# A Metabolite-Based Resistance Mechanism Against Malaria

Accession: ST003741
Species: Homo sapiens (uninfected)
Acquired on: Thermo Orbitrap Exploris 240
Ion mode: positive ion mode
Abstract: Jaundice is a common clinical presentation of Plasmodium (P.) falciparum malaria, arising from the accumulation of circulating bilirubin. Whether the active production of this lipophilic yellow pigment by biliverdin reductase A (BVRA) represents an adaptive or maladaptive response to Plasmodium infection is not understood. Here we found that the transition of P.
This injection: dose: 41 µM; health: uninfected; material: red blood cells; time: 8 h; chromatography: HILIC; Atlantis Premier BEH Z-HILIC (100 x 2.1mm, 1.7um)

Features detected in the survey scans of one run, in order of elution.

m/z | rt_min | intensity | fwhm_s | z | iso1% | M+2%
275.0532 | 5.63 | 9.8e4 | 16 | - | - | -
260.0527 | 5.63 | 9.3e4 | 8 | - | - | -
219.1700 | 5.63 | 8.6e4 | 15 | - | - | -
139.1226 | 5.63 | 7.4e4 | 8 | - | - | -
204.0864 | 5.63 | 6.9e4 | 25 | - | - | -
272.9804 | 5.63 | 6.1e4 | 12 | - | - | -
447.2017 | 5.63 | 5.2e4 | 8 | - | - | -
658.5091 | 5.63 | 4.5e4 | 5 | - | - | -
177.1311 | 5.65 | 4.2e5 | 6 | - | - | -
130.0861 | 5.65 | 3.9e5 | 13 | 1 | 13 | -
274.1216 | 5.65 | 1.3e5 | 26 | - | - | -
122.0710 | 5.65 | 1.2e5 | 8 | - | - | -
309.1780 | 5.65 | 1.1e5 | 11 | - | - | -
325.1519 | 5.65 | 9.4e4 | 13 | - | - | -
278.0966 | 5.65 | 4.4e4 | 16 | - | - | -
132.1111 | 5.65 | 4.1e4 | 10 | - | - | -
279.1334 | 5.66 | 3.3e5 | 14 | - | - | -
314.0567 | 5.66 | 7.1e4 | 11 | - | - | -
275.1960 | 5.66 | 5.1e4 | 17 | - | - | -
795.5497 | 5.66 | 4.5e4 | 19 | - | - | -
520.3317 | 5.66 | 4.4e4 | 24 | - | - | -
118.0860 | 5.68 | 3.8e5 | 5 | - | - | -
408.2057 | 5.68 | 3.2e5 | 8 | 1 | 23 | -
759.2696 | 5.68 | 1.3e5 | 20 | 1 | 49 | -
166.0835 | 5.70 | 4.2e5 | 19 | - | - | -
145.0986 | 5.70 | 4.0e5 | 17 | 1 | 12 | -
144.1112 | 5.70 | 1.3e5 | 8 | - | - | -
84.0802 | 5.70 | 8.7e4 | 10 | - | - | -
144.1064 | 5.71 | 3.8e5 | 14 | - | - | -
145.1078 | 5.71 | 2.5e5 | 6 | - | - | -
144.0950 | 5.71 | 1.9e5 | 14 | - | - | -
319.2222 | 5.71 | 1.2e5 | 12 | - | - | -
144.1473 | 5.71 | 8.3e4 | 6 | - | - | -
176.1221 | 5.71 | 6.5e4 | 4 | - | - | -
329.2066 | 5.73 | 3.0e5 | 10 | - | - | -
144.1122 | 5.73 | 6.8e4 | 7 | - | - | -
144.0561 | 5.73 | 6.4e4 | 15 | - | - | -
187.1260 | 5.73 | 5.0e4 | 13 | - | - | -
90.0547 | 5.74 | 1.6e5 | 19 | - | - | -
144.0872 | 5.74 | 7.1e4 | 18 | - | - | -
203.1498 | 5.74 | 6.2e4 | 4 | - | - | -
119.0894 | 5.76 | 3.2e5 | 3 | - | - | -
145.0991 | 5.76 | 2.5e5 | 5 | - | - | -
79.0210 | 5.77 | 2.7e5 | 6 | - | - | -
177.1248 | 5.77 | 5.8e4 | 9 | - | - | -
111.0915 | 5.79 | 3.6e5 | 11 | - | - | -
194.1172 | 5.79 | 2.9e5 | 12 | - | - | -
178.0859 | 5.80 | 8.4e4 | 13 | - | - | -
112.8955 | 5.80 | 4.2e4 | 35 | - | - | -
184.1329 | 5.82 | 1.7e5 | 9 | - | - | -
277.1042 | 5.82 | 1.7e5 | 42 | - | - | -
159.0914 | 5.82 | 7.9e4 | 11 | - | - | -
118.0833 | 5.83 | 4.3e5 | 2 | - | - | -
162.1234 | 5.83 | 3.7e5 | 10 | - | - | -
261.1805 | 5.85 | 3.9e5 | 11 | 1 | 11 | -
76.0755 | 5.85 | 7.8e4 | 18 | - | - | -
308.0196 | 5.85 | 4.2e4 | 9 | - | - | -
195.1224 | 5.87 | 3.9e5 | 31 | - | - | -
72.0806 | 5.88 | 1.1e5 | 21 | - | - | -
733.2541 | 5.88 | 4.5e4 | 20 | - | - | -
118.0803 | 5.91 | 2.1e5 | 9 | - | - | -
226.1434 | 5.91 | 1.4e5 | 12 | - | - | -
164.1278 | 5.91 | 1.3e5 | 12 | - | - | -
118.0721 | 5.91 | 6.8e4 | 16 | - | - | -
190.0893 | 5.91 | 6.6e4 | 9 | - | - | -
118.0745 | 5.93 | 6.7e4 | 17 | - | - | -
118.1035 | 5.94 | 1.0e5 | 14 | - | - | -
73.0759 | 5.94 | 4.4e4 | 93 | - | - | -
111.0915 | 5.96 | 5.2e5 | 13 | - | - | -
118.0817 | 5.96 | 1.8e5 | 13 | - | - | -
118.1195 | 5.96 | 9.2e4 | 4 | - | - | -
230.1859 | 5.96 | 4.3e4 | 14 | - | - | -
118.0518 | 5.97 | 1.0e5 | 6 | - | - | -
118.0756 | 5.97 | 6.8e4 | 14 | - | - | -
118.0991 | 5.97 | 6.2e4 | 12 | - | - | -
231.1589 | 5.97 | 4.8e4 | 19 | - | - | -
118.0970 | 5.99 | 7.4e4 | 15 | - | - | -
229.1612 | 5.99 | 6.7e4 | 10 | - | - | -
118.0664 | 5.99 | 6.3e4 | 18 | - | - | -
118.0733 | 5.99 | 5.8e4 | 15 | - | - | -
118.1030 | 6.00 | 1.9e5 | 7 | - | - | -
118.0781 | 6.00 | 1.5e5 | 16 | - | - | -
118.0682 | 6.00 | 1.2e5 | 17 | - | - | -
150.0580 | 6.02 | 4.5e5 | 4 | - | - | -
230.1514 | 6.02 | 5.4e4 | 31 | - | - | -
140.0679 | 6.03 | 3.0e5 | 19 | - | - | -
309.2266 | 6.03 | 7.8e4 | 69 | - | - | -
184.9852 | 6.05 | 3.7e5 | 21 | - | - | -
346.2330 | 6.05 | 2.2e5 | 10 | 1 | 18 | -
273.1207 | 6.05 | 2.0e5 | 7 | - | - | -
423.1690 | 6.05 | 4.8e4 | 10 | - | - | -
119.0829 | 6.07 | 4.7e5 | 19 | 1 | 8 | -
257.1467 | 6.07 | 2.6e5 | 9 | 1 | 19 | -
358.2330 | 6.07 | 2.0e5 | 9 | 1 | 20 | -
293.2065 | 6.07 | 7.9e4 | 5 | - | - | -
301.2116 | 6.07 | 4.5e4 | 10 | - | - | -
296.0832 | 6.08 | 6.5e4 | 10 | - | - | -
184.0899 | 6.11 | 3.6e5 | 13 | 1 | 10 | -
241.1445 | 6.11 | 5.8e4 | 18 | - | - | -
305.2065 | 6.13 | 2.1e5 | 9 | 1 | 18 | -
114.0660 | 6.13 | 1.8e5 | 34 | - | - | -
166.0859 | 6.13 | 6.7e4 | 8 | - | - | -
194.1172 | 6.14 | 3.6e5 | 21 | - | - | -
118.0912 | 6.14 | 1.7e5 | 14 | - | - | -
189.1252 | 6.14 | 1.4e5 | 5 | - | - | -
188.1369 | 6.14 | 5.4e4 | 6 | - | - | -
188.1172 | 6.14 | 5.0e4 | 6 | - | - | -
88.0755 | 6.16 | 1.7e5 | 30 | - | - | -
190.1069 | 6.16 | 9.5e4 | 7 | - | - | -
193.0200 | 6.17 | 2.8e5 | 9 | - | - | -
218.1383 | 6.17 | 6.2e4 | 11 | - | - | -
226.0835 | 6.17 | 5.9e4 | 13 | - | - | -
224.1277 | 6.17 | 5.4e4 | 13 | - | - | -
229.1616 | 6.17 | 4.4e4 | 8 | - | - | -
151.0349 | 6.17 | 4.2e4 | 62 | - | - | -
160.0965 | 6.19 | 7.1e4 | 8 | - | - | -
196.1328 | 6.19 | 4.9e4 | 11 | - | - | -
421.0934 | 6.19 | 4.2e4 | 6 | - | - | -
188.1233 | 6.20 | 1.8e5 | 9 | - | - | -
162.0758 | 6.20 | 9.6e4 | 9 | - | - | -
171.1489 | 6.22 | 2.4e5 | 15 | - | - | -
208.0998 | 6.22 | 1.5e5 | 9 | - | - | -
254.1747 | 6.22 | 6.4e4 | 8 | - | - | -
203.2226 | 6.22 | 6.3e4 | 10 | - | - | -
389.3116 | 6.22 | 5.3e4 | 8 | - | - | -
117.1020 | 6.22 | 4.5e4 | 70 | - | - | -
190.1433 | 6.24 | 4.0e5 | 9 | 1 | 8 | -
170.1173 | 6.24 | 3.7e5 | 11 | 1 | 12 | -
133.0315 | 6.24 | 3.4e5 | 10 | - | - | -
278.1164 | 6.24 | 2.1e5 | 9 | 1 | 12 | -
88.0755 | 6.24 | 2.1e5 | 6 | - | - | -
104.0526 | 6.24 | 1.7e5 | 10 | - | - | -
243.1582 | 6.24 | 6.2e4 | 16 | - | - | -
707.4896 | 6.24 | 5.6e4 | 13 | - | - | -
368.2191 | 6.24 | 4.8e4 | 9 | - | - | -
355.0284 | 6.24 | 4.6e4 | 10 | - | - | -
151.0574 | 6.24 | 4.3e4 | 6 | - | - | -
146.1649 | 6.25 | 2.6e5 | 14 | - | - | -
72.0806 | 6.25 | 1.6e5 | 25 | - | - | -
138.0483 | 6.25 | 1.4e5 | 11 | - | - | -
158.0676 | 6.25 | 1.2e5 | 12 | - | - | -
109.0631 | 6.25 | 7.2e4 | 11 | - | - | -
212.1278 | 6.25 | 5.8e4 | 9 | - | - | -
251.9831 | 6.25 | 5.4e4 | 14 | - | - | -
89.1071 | 6.25 | 4.7e4 | 16 | - | - | -
361.0422 | 6.25 | 4.2e4 | 10 | - | - | -
258.1267 | 6.27 | 1.6e5 | 9 | - | - | -
100.1118 | 6.27 | 1.5e5 | 109 | - | - | -
60.0555 | 6.27 | 1.4e5 | 11 | - | - | -
155.0685 | 6.27 | 1.2e5 | 12 | - | - | -
241.1609 | 6.27 | 9.1e4 | 14 | - | - | -
218.0939 | 6.27 | 7.7e4 | 11 | - | - | -
145.1333 | 6.27 | 6.6e4 | 16 | - | - | -
155.0748 | 6.27 | 5.1e4 | 10 | - | - | -
322.1538 | 6.27 | 4.2e4 | 8 | - | - | -
172.0941 | 6.28 | 8.0e4 | 12 | - | - | -
177.1249 | 6.28 | 7.2e4 | 9 | - | - | -
276.1007 | 6.28 | 5.0e4 | 12 | - | - | -
332.3257 | 6.30 | 5.1e4 | 6 | - | - | -
174.1122 | 6.31 | 1.9e5 | 12 | 1 | 11 | 10
98.0710 | 6.31 | 4.2e4 | 40 | - | - | -
130.1588 | 6.33 | 4.0e5 | 43 | - | - | -
194.1170 | 6.33 | 3.8e5 | 7 | - | - | -
202.1434 | 6.33 | 1.4e5 | 24 | - | - | -
97.0758 | 6.33 | 1.1e5 | 72 | - | - | -
241.1478 | 6.33 | 9.1e4 | 18 | - | - | -
146.1108 | 6.34 | 8.2e4 | 7 | - | - | -
146.1407 | 6.34 | 4.9e4 | 9 | - | - | -
60.0804 | 6.34 | 4.4e4 | 4 | - | - | -
184.9852 | 6.36 | 4.4e5 | 7 | - | - | -
132.1017 | 6.37 | 5.2e5 | 22 | - | - | -
83.0602 | 6.37 | 2.1e5 | 9 | - | - | -
87.0438 | 6.37 | 1.2e5 | 9 | - | - | -
184.0730 | 6.37 | 4.6e4 | 7 | - | - | -
238.1435 | 6.41 | 5.2e4 | 19 | - | - | -
146.1216 | 6.42 | 2.6e5 | 11 | - | - | -
146.1231 | 6.42 | 1.3e5 | 8 | - | - | -
251.0692 | 6.45 | 2.1e5 | 15 | 1 | 9 | -
147.1145 | 6.45 | 1.2e5 | 5 | - | - | -
166.0859 | 6.45 | 5.9e4 | 47 | - | - | -
194.1171 | 6.47 | 4.7e5 | 8 | - | - | -
130.1588 | 6.47 | 4.3e5 | 9 | - | - | -
214.1434 | 6.50 | 1.6e5 | 21 | 1 | 14 | -
241.1477 | 6.51 | 7.5e4 | 6 | - | - | -
364.3415 | 6.51 | 5.2e4 | 51 | 1 | 28 | -
69.0446 | 6.53 | 7.0e4 | 61 | - | - | -
146.0922 | 6.54 | 4.3e5 | 3 | - | - | -
83.0602 | 6.54 | 2.0e5 | 11 | - | - | -
171.1489 | 6.56 | 2.5e5 | 39 | - | - | -
90.0911 | 6.56 | 1.3e5 | 93 | - | - | -
393.3384 | 6.58 | 6.6e4 | 11 | - | - | -
131.1621 | 6.58 | 4.4e4 | 82 | - | - | -
74.0969 | 6.59 | 9.3e4 | 3 | - | - | -
115.0864 | 6.59 | 6.2e4 | 29 | - | - | -
195.1225 | 6.61 | 3.6e5 | 69 | - | - | -
232.1095 | 6.61 | 3.5e5 | 9 | 1 | 12 | 31
241.1623 | 6.61 | 1.1e5 | 69 | 1 | 11 | -
194.1172 | 6.62 | 5.2e5 | 13 | - | - | -
200.1278 | 6.62 | 1.7e5 | 11 | 1 | 11 | -
240.1801 | 6.62 | 9.9e4 | 32 | - | - | -
113.1071 | 6.64 | 2.8e5 | 51 | - | - | -
241.1476 | 6.64 | 1.1e5 | 6 | - | - | -
233.1491 | 6.64 | 5.4e4 | 6 | - | - | -
130.1588 | 6.65 | 4.2e5 | 36 | - | - | -
192.1227 | 6.65 | 2.8e5 | 53 | - | - | -
230.1131 | 6.65 | 1.6e5 | 12 | 1 | 12 | -
158.1173 | 6.65 | 1.3e5 | 11 | - | - | -
241.1460 | 6.65 | 1.0e5 | 11 | - | - | -
70.0650 | 6.67 | 4.9e4 | 45 | - | - | -
242.1514 | 6.68 | 1.2e5 | 72 | - | - | -
184.9852 | 6.70 | 4.6e5 | 21 | - | - | -
186.9806 | 6.70 | 2.0e5 | 98 | - | - | -
175.1438 | 6.70 | 1.5e5 | 6 | - | - | -
189.9873 | 6.70 | 8.3e4 | 7 | - | - | -
139.9877 | 6.70 | 5.9e4 | 74 | - | - | -
205.9613 | 6.70 | 4.3e4 | 6 | - | - | -
172.0965 | 6.70 | 4.2e4 | 10 | - | - | -
278.1164 | 6.71 | 4.8e5 | 9 | 1 | 13 | 5
168.0686 | 6.71 | 1.3e5 | 31 | - | - | -
168.1129 | 6.71 | 1.1e5 | 11 | - | - | -
241.1468 | 6.71 | 1.0e5 | 17 | - | - | -
176.1227 | 6.71 | 9.1e4 | 7 | - | - | -
174.0134 | 6.71 | 7.1e4 | 7 | - | - | -
230.1383 | 6.71 | 6.6e4 | 9 | - | - | -
316.0723 | 6.71 | 6.1e4 | 6 | - | - | -
273.9990 | 6.71 | 5.7e4 | 6 | - | - | -
341.0115 | 6.71 | 4.2e4 | 7 | - | - | -
217.1543 | 6.73 | 8.9e4 | 8 | - | - | -
212.1060 | 6.73 | 6.6e4 | 16 | - | - | -
194.1172 | 6.75 | 4.0e5 | 4 | - | - | -
176.1313 | 6.75 | 1.6e5 | 11 | - | - | -
375.3211 | 6.75 | 8.1e4 | 34 | - | - | -
708.5104 | 6.75 | 6.4e4 | 20 | - | - | -
185.9885 | 6.75 | 4.2e4 | 37 | - | - | -
374.3007 | 6.76 | 1.2e5 | 42 | 1 | 25 | -
148.0966 | 6.81 | 8.6e4 | 13 | - | - | -
175.9543 | 6.81 | 5.6e4 | 62 | - | - | -
125.9860 | 6.81 | 4.8e4 | 101 | - | - | -
276.1550 | 6.82 | 3.2e5 | 14 | 1 | 13 | -
310.0617 | 6.82 | 7.7e4 | 13 | - | - | -
151.0962 | 6.82 | 7.1e4 | 83 | - | - | -
216.9808 | 6.82 | 4.2e4 | 20 | - | - | -
202.0529 | 6.84 | 2.8e5 | 12 | 1 | 8 | 6
182.1172 | 6.84 | 2.0e5 | 6 | 1 | 12 | -
588.2111 | 6.84 | 7.4e4 | 15 | 1 | 41 | -
186.9864 | 6.84 | 5.6e4 | 53 | - | - | -
64.0156 | 6.85 | 1.6e5 | 33 | - | - | -
106.0860 | 6.85 | 1.5e5 | 12 | - | - | -
220.0110 | 6.85 | 9.2e4 | 10 | - | - | -
619.1627 | 6.85 | 6.1e4 | 17 | - | - | -
294.0879 | 6.85 | 5.1e4 | 10 | - | - | -
228.1163 | 6.85 | 4.5e4 | 11 | - | - | -
258.9649 | 6.85 | 4.3e4 | 10 | - | - | -
122.0995 | 6.87 | 1.2e5 | 9 | - | - | -
242.9908 | 6.87 | 1.2e5 | 7 | - | - | -
160.0920 | 6.87 | 1.1e5 | 9 | - | - | -
447.3421 | 6.87 | 6.5e4 | 11 | - | - | -
284.0174 | 6.87 | 6.4e4 | 7 | - | - | -
167.0125 | 6.87 | 6.0e4 | 79 | - | - | -
221.0089 | 6.87 | 4.6e4 | 8 | - | - | -
104.0704 | 6.88 | 2.0e5 | 16 | - | - | -
144.9566 | 6.88 | 1.3e5 | 76 | - | - | -
203.2226 | 6.88 | 1.0e5 | 18 | - | - | -
125.1071 | 6.88 | 5.7e4 | 99 | - | - | -
162.9671 | 6.88 | 5.3e4 | 30 | - | - | -
216.1226 | 6.88 | 5.0e4 | 13 | - | - | -
733.2543 | 6.88 | 4.7e4 | 7 | - | - | -
162.0499 | 6.88 | 4.3e4 | 9 | - | - | -
88.0755 | 6.90 | 4.0e5 | 33 | 1 | 5 | -
261.0376 | 6.90 | 7.2e4 | 10 | - | - | -
368.2193 | 6.90 | 6.4e4 | 12 | - | - | -
116.0703 | 6.92 | 5.2e5 | 5 | - | - | -
200.1214 | 6.92 | 1.7e5 | 13 | 1 | 12 | -
160.1009 | 6.92 | 1.6e5 | 12 | - | - | -
319.1858 | 6.92 | 4.6e4 | 6 | - | - | -
200.1278 | 6.93 | 3.4e5 | 5 | - | - | -
203.1317 | 6.93 | 1.5e5 | 7 | - | - | -
184.9852 | 6.95 | 4.5e5 | 12 | 1 | 10 | -
204.1337 | 6.95 | 4.1e5 | 8 | 1 | 8 | -
362.2281 | 6.95 | 1.4e5 | 5 | - | - | -
241.1469 | 6.95 | 1.0e5 | 20 | - | - | -
161.0937 | 6.95 | 8.8e4 | 10 | - | - | -
162.1123 | 6.96 | 5.3e5 | 7 | - | - | -
194.1173 | 6.96 | 5.2e5 | 19 | - | - | -
218.1496 | 6.96 | 3.6e5 | 7 | 1 | 8 | -
172.1330 | 6.96 | 3.2e5 | 8 | 1 | 10 | -
225.1206 | 6.96 | 1.9e5 | 6 | - | - | -
185.1281 | 6.96 | 1.5e5 | 5 | - | - | -
219.1448 | 6.96 | 6.8e4 | 10 | - | - | -
388.3164 | 6.96 | 6.7e4 | 9 | - | - | -
190.9791 | 6.96 | 5.7e4 | 61 | - | - | -
190.1434 | 6.96 | 4.4e4 | 7 | - | - | -
115.1228 | 6.98 | 1.9e5 | 45 | - | - | -
241.0945 | 6.98 | 1.1e5 | 6 | - | - | -
100.0755 | 6.98 | 9.1e4 | 11 | - | - | -
221.0918 | 6.98 | 8.8e4 | 12 | - | - | -
143.9587 | 6.98 | 4.6e4 | 11 | - | - | -
196.1257 | 6.98 | 4.3e4 | 69 | - | - | -
132.1017 | 6.99 | 4.0e5 | 6 | - | - | -
203.1452 | 6.99 | 2.1e5 | 6 | - | - | -
74.0973 | 6.99 | 9.3e4 | 8 | - | - | -
160.1019 | 6.99 | 7.6e4 | 11 | - | - | -
174.1072 | 6.99 | 6.8e4 | 7 | - | - | -
201.1595 | 6.99 | 4.6e4 | 11 | - | - | -
174.1156 | 7.01 | 2.8e5 | 8 | - | - | -
113.1071 | 7.01 | 2.8e5 | 19 | - | - | -
106.0860 | 7.01 | 2.4e5 | 8 | - | - | -
175.1438 | 7.01 | 2.3e5 | 19 | - | - | -
74.0972 | 7.01 | 1.2e5 | 4 | - | - | -
245.1143 | 7.01 | 9.3e4 | 17 | - | - | -
194.1383 | 7.02 | 2.8e5 | 11 | - | - | -
282.0668 | 7.02 | 4.5e4 | 9 | - | - | -
188.1278 | 7.04 | 5.0e5 | 30 | - | - | -
120.0838 | 7.04 | 2.0e5 | 6 | - | - | -
83.0602 | 7.04 | 2.0e5 | 31 | - | - | -
225.1263 | 7.04 | 6.1e4 | 50 | - | - | -
146.0809 | 7.06 | 3.9e5 | 7 | 1 | 8 | -
212.0680 | 7.06 | 8.4e4 | 9 | - | - | -
175.1092 | 7.06 | 6.6e4 | 9 | - | - | -
106.0861 | 7.07 | 2.7e5 | 6 | - | - | -
237.0867 | 7.07 | 6.4e4 | 11 | - | - | -
263.1362 | 7.07 | 5.8e4 | 34 | - | - | -
276.1437 | 7.07 | 5.7e4 | 6 | - | - | -
175.1438 | 7.09 | 4.6e5 | 6 | 1 | 10 | -
196.0941 | 7.09 | 2.0e5 | 8 | - | - | -
117.0674 | 7.09 | 1.4e5 | 9 | - | - | -
121.0897 | 7.09 | 7.0e4 | 7 | - | - | -
121.0840 | 7.09 | 7.0e4 | 6 | - | - | -
430.1129 | 7.09 | 5.5e4 | 6 | - | - | -
294.1543 | 7.09 | 5.3e4 | 19 | - | - | -
260.0196 | 7.09 | 5.0e4 | 12 | - | - | -
210.1095 | 7.09 | 4.8e4 | 9 | - | - | -
263.0822 | 7.09 | 4.3e4 | 6 | - | - | -
120.0838 | 7.10 | 3.9e5 | 9 | - | - | -
158.0921 | 7.10 | 2.0e5 | 7 | - | - | -
174.1083 | 7.10 | 8.1e4 | 8 | - | - | -
241.1463 | 7.10 | 7.8e4 | 33 | - | - | -
287.0532 | 7.10 | 6.3e4 | 9 | - | - | -
408.1309 | 7.10 | 6.0e4 | 6 | - | - | -
176.0081 | 7.10 | 5.8e4 | 9 | - | - | -
425.0961 | 7.10 | 5.3e4 | 6 | - | - | -
731.2383 | 7.10 | 4.5e4 | 8 | 1 | 44 | -
122.0841 | 7.10 | 4.4e4 | 8 | - | - | -
283.1318 | 7.10 | 4.3e4 | 7 | - | - | -
80.9476 | 7.10 | 4.3e4 | 26 | - | - | -
160.0342 | 7.12 | 1.1e5 | 8 | - | - | -
186.9434 | 7.12 | 7.9e4 | 9 | - | - | -
316.0723 | 7.12 | 7.0e4 | 7 | - | - | -
218.9933 | 7.12 | 6.4e4 | 12 | - | - | -
403.1140 | 7.12 | 6.3e4 | 6 | - | - | -
300.0985 | 7.12 | 5.6e4 | 6 | - | - | -
240.9751 | 7.12 | 5.4e4 | 8 | - | - | -
123.0914 | 7.12 | 5.0e4 | 10 | - | - | -
165.0509 | 7.12 | 4.8e4 | 8 | - | - | -
278.1164 | 7.13 | 2.4e5 | 9 | 1 | 10 | -
170.9696 | 7.13 | 1.5e5 | 9 | - | - | -
601.3181 | 7.13 | 9.9e4 | 6 | 1 | 33 | -
217.9954 | 7.13 | 5.6e4 | 6 | - | - | -
228.1590 | 7.15 | 1.0e5 | 9 | - | - | -
226.1433 | 7.15 | 4.8e4 | 15 | - | - | -
132.1017 | 7.16 | 4.0e5 | 12 | - | - | -
146.1649 | 7.16 | 2.5e5 | 32 | 1 | 9 | -
203.2227 | 7.16 | 1.9e5 | 11 | 1 | 12 | -
241.1476 | 7.16 | 8.2e4 | 8 | - | - | -
261.1303 | 7.16 | 7.3e4 | 28 | - | - | -
194.1172 | 7.19 | 5.2e5 | 15 | - | - | -
113.1071 | 7.19 | 3.0e5 | 10 | - | - | -
184.9852 | 7.21 | 4.8e5 | 23 | - | - | -
171.1488 | 7.24 | 2.3e5 | 34 | - | - | -
64.0156 | 7.24 | 2.1e5 | 8 | - | - | -
102.0911 | 7.24 | 7.9e4 | 6 | - | - | -
103.1227 | 7.24 | 4.2e4 | 24 | - | - | -
132.1016 | 7.25 | 3.7e5 | 12 | - | - | -
190.1434 | 7.25 | 1.1e5 | 6 | - | - | -
284.2063 | 7.27 | 8.6e4 | 73 | - | - | -
162.1056 | 7.27 | 7.5e4 | 6 | - | - | -
162.1070 | 7.29 | 3.0e5 | 5 | - | - | -
217.1042 | 7.29 | 1.0e5 | 30 | - | - | -
182.1648 | 7.29 | 8.9e4 | 31 | - | - | -
210.1962 | 7.29 | 6.9e4 | 68 | - | - | -
214.2525 | 7.29 | 4.6e4 | 42 | - | - | -
198.0757 | 7.30 | 4.8e4 | 9 | - | - | -
146.0922 | 7.30 | 4.1e4 | 6 | - | - | -
64.0156 | 7.32 | 2.3e5 | 5 | - | - | -
139.1227 | 7.32 | 2.1e5 | 80 | - | - | -
102.1275 | 7.32 | 1.4e5 | 67 | - | - | -
143.1540 | 7.32 | 8.4e4 | 34 | - | - | -
104.1068 | 7.32 | 7.5e4 | 34 | - | - | -
409.1533 | 7.32 | 6.8e4 | 6 | - | - | -
220.1652 | 7.32 | 4.9e4 | 10 | - | - | -
184.0941 | 7.33 | 5.2e5 | 9 | 1 | 10 | -
90.9764 | 7.33 | 5.0e4 | 20 | - | - | -
194.1172 | 7.35 | 5.1e5 | 10 | - | - | -
214.1434 | 7.35 | 9.0e4 | 11 | - | - | -
116.1067 | 7.35 | 6.0e4 | 19 | - | - | -
72.0806 | 7.36 | 2.2e5 | 6 | - | - | -
83.0602 | 7.36 | 2.1e5 | 13 | - | - | -
165.0577 | 7.36 | 1.1e5 | 8 | - | - | -
114.0911 | 7.36 | 9.5e4 | 56 | - | - | -
157.1333 | 7.36 | 6.0e4 | 29 | - | - | -
